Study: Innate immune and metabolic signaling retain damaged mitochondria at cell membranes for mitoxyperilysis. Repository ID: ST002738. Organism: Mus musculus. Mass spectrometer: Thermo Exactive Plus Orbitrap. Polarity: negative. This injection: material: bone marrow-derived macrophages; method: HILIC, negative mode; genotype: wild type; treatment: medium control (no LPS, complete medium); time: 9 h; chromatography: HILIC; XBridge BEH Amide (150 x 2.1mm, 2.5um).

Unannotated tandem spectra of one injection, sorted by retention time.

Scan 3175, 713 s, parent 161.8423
#mz,I
161.8424,100
162.0199,2

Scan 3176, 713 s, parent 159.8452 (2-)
#mz,I
86.9909,2
116.0177,1
117.9287,1
159.8453,100

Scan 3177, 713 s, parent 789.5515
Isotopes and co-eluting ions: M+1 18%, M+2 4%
#mz,I
78.9588,47
96.9696,8
152.9960,79
153.9994,7
281.2488,32
282.2521,23
283.2644,100
284.2678,70
419.2564,3
420.2600,3
437.2685,2
438.2708,2

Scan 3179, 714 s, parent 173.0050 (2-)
#mz,I
59.0133,8
63.2442,3
86.2929,4
97.0657,4
111.0452,7
111.0816,64
129.0559,5
129.0921,5
135.0314,100
136.8630,4
138.0989,4
146.7788,3
152.6271,3
154.9476,100
168.9136,4
180.5393,4
193.3196,3
194.3765,3

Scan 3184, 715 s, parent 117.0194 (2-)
#mz,I
73.0292,100
99.0088,10
117.0195,31

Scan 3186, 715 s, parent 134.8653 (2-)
#mz,I
65.0140,2
92.0254,100
134.8655,14

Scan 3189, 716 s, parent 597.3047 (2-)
#mz,I
50.6764,3
78.9588,11
96.9696,4
152.9960,63
223.0016,3
241.0121,41
281.2488,100
315.0490,17
417.2422,2
597.3055,6

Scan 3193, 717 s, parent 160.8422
#mz,I
160.8423,100

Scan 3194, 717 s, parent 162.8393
#mz,I
119.0500,1
136.0403,1
162.8393,100

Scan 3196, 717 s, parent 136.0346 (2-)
#mz,I
92.0254,9
93.0225,7
93.0287,27
136.0347,100

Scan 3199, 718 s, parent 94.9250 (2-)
#mz,I
76.9698,3
79.9571,86
94.9251,100

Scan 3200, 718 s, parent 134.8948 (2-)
#mz,I
65.0141,2
92.0254,100
134.8948,6
